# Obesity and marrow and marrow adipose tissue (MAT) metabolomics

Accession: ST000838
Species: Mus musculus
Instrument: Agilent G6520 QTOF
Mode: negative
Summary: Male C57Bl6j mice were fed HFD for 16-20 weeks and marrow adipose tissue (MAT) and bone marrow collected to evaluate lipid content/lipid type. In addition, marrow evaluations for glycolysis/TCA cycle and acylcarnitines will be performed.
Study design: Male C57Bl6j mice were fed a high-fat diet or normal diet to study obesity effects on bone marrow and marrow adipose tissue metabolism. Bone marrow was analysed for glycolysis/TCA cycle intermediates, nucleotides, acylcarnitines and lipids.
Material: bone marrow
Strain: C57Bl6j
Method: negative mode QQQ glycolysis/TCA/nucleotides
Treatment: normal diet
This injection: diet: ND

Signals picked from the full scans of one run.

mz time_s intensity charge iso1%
558.771 569 1.7e3 - -
247.987 569 1.2e3 - -
1052.553 569 1.1e3 - -
980.622 569 1.1e3 - -
632.706 570 1.9e3 - -
566.762 570 1.7e3 - -
570.728 570 1.4e3 - -
706.702 570 1.1e3 - -
444.819 571 1.2e3 - -
370.892 571 1.2e3 - -
340.853 571 1.2e3 - -
464.764 571 1.1e3 - -
752.618 572 1.2e3 - -
676.701 573 1.3e3 - -
890.637 573 1.2e3 - -
718.740 573 1.1e3 - -
388.938 574 1.4e3 - -
896.619 574 1.3e3 - -
858.588 574 1.3e3 - -
568.736 575 2.2e3 - -
520.734 575 1.8e3 - -
856.591 575 1.5e3 - -
854.592 575 1.4e3 - -
734.656 575 1.3e3 - -
530.730 575 1.3e3 - -
944.601 575 1.3e3 - -
330.900 576 1.9e3 - -
566.754 576 1.8e3 - -
768.704 576 1.8e3 - -
478.736 576 1.4e3 - -
474.854 576 1.4e3 - -
847.625 576 1.3e3 - -
956.582 576 1.2e3 - -
694.652 576 1.2e3 - -
404.885 576 1.1e3 - -
624.741 577 1.9e3 - -
578.723 577 1.8e3 - -
796.635 577 1.3e3 - -
964.552 577 1.2e3 - -
462.767 578 3.0e3 - -
526.744 578 2.4e3 - -
644.660 578 1.5e3 - -
750.626 578 1.4e3 - -
1046.591 578 1.2e3 - -
248.839 578 1.1e3 - -
462.259 579 2.4e3 - -
461.251 579 2.3e3 2 54
628.693 579 1.3e3 - -
744.644 579 1.1e3 - -
584.702 580 1.8e3 - -
674.699 580 1.7e3 - -
904.594 580 1.7e3 - -
198.970 580 1.5e3 - -
1010.562 580 1.4e3 - -
894.623 580 1.4e3 - -
444.824 580 1.3e3 - -
404.892 580 1.1e3 - -
706.706 580 1.1e3 - -
510.774 581 2.3e3 - -
616.739 581 2.1e3 - -
612.790 581 1.6e3 - -
664.742 581 1.5e3 - -
800.614 581 1.3e3 - -
522.727 581 1.3e3 - -
770.689 581 1.2e3 - -
412.902 581 1.2e3 - -
928.597 581 1.1e3 - -
452.896 581 1.1e3 - -
786.674 582 1.5e3 - -
850.612 582 1.2e3 - -
992.574 582 1.1e3 - -
852.602 583 1.1e3 - -
540.689 584 1.4e3 - -
630.702 584 1.1e3 - -
381.086 585 2.5e3 - -
256.238 585 2.5e3 - -
192.991 585 1.6e3 - -
692.671 585 1.5e3 - -
626.710 585 1.4e3 - -
388.943 585 1.3e3 - -
642.661 585 1.1e3 - -
183.964 586 3.3e3 - -
125.015 586 3.0e3 - -
316.811 586 1.9e3 - -
300.042 586 1.8e3 - -
538.693 586 1.8e3 - -
314.812 586 1.7e3 - -
692.660 586 1.6e3 - -
644.661 586 1.4e3 - -
152.885 586 1.4e3 - -
750.636 586 1.3e3 - -
260.847 586 1.3e3 - -
164.073 586 1.3e3 - -
646.655 586 1.2e3 - -
414.760 586 1.1e3 - -
690.673 587 1.3e3 - -
790.648 587 1.2e3 - -
510.778 588 2.0e3 - -
632.712 588 1.7e3 - -
362.980 588 1.5e3 - -
492.986 588 1.5e3 - -
838.634 588 1.4e3 - -
614.740 589 2.0e3 - -
932.627 589 1.3e3 - -
570.738 589 1.2e3 - -
822.646 589 1.1e3 - -
622.752 590 2.6e3 - -
738.684 590 1.5e3 - -
346.929 590 1.4e3 - -
636.709 590 1.3e3 - -
464.760 590 1.2e3 - -
954.585 590 1.2e3 - -
294.111 590 1.2e3 - -
508.852 590 1.1e3 - -
165.041 591 3.0e3 - -
174.041 591 3.0e3 - -
426.855 591 2.2e3 - -
722.701 591 2.2e3 - -
720.710 591 2.1e3 - -
842.648 591 1.4e3 - -
419.063 591 1.4e3 - -
886.629 591 1.2e3 - -
370.895 591 1.2e3 - -
470.855 591 1.2e3 - -
335.086 591 1.1e3 - -
161.057 591 1.1e3 - -
145.016 592 4.2e3 - -
894.638 592 1.8e3 - -
198.967 592 1.5e3 - -
884.657 592 1.3e3 - -
950.608 592 1.3e3 - -
770.703 593 1.7e3 - -
884.645 593 1.5e3 - -
412.900 593 1.4e3 - -
838.656 593 1.4e3 - -
227.202 593 1.2e3 - -
450.817 594 4.1e3 - -
816.709 594 2.2e3 - -
394.855 594 1.8e3 - -
826.674 594 1.6e3 - -
844.644 594 1.4e3 - -
570.732 594 1.3e3 - -
522.869 594 1.2e3 - -
812.666 594 1.1e3 - -
346.849 595 2.8e3 - -
730.710 595 2.3e3 - -
1046.611 595 1.9e3 - -
874.671 595 1.6e3 - -
622.757 596 2.8e3 - -
836.671 596 2.2e3 - -
998.612 596 1.7e3 - -
1048.603 596 1.6e3 - -
1154.558 596 1.4e3 - -
1106.565 596 1.3e3 - -
848.633 596 1.1e3 - -
1164.534 596 1.1e3 - -
362.975 596 1.1e3 - -
710.751 597 3.2e3 - -
268.926 597 1.8e3 - -
864.703 597 1.3e3 - -
406.804 597 1.2e3 - -
604.786 598 3.1e3 - -
506.834 598 3.0e3 - -
452.815 598 2.8e3 - -
474.859 598 1.8e3 - -
776.724 598 1.7e3 - -
930.685 598 1.5e3 - -
1152.577 598 1.3e3 - -
426.927 598 1.3e3 - -
940.652 598 1.2e3 - -
472.776 598 1.2e3 - -
255.110 598 1.1e3 - -
546.827 599 2.2e3 - -
697.490 599 2.2e3 1 57
624.751 599 2.1e3 - -
788.676 599 2.0e3 - -
416.902 599 1.9e3 - -
786.683 599 1.8e3 - -
770.713 599 1.5e3 - -
606.782 599 1.4e3 - -
932.642 599 1.3e3 - -
1104.568 599 1.3e3 - -
840.677 599 1.1e3 - -
680.717 600 2.4e3 - -
824.724 600 2.3e3 - -
482.872 600 1.7e3 - -
179.056 600 1.5e3 - -
818.698 600 1.4e3 - -
1002.601 600 1.2e3 - -
156.963 600 1.2e3 - -
436.867 600 1.1e3 - -
678.731 600 1.1e3 - -
612.798 601 3.3e3 - -
834.682 601 2.4e3 - -
1000.598 601 2.0e3 - -
768.710 601 1.9e3 - -
436.080 601 1.8e3 - -
652.793 601 1.5e3 - -
922.666 601 1.4e3 - -
876.664 601 1.4e3 - -
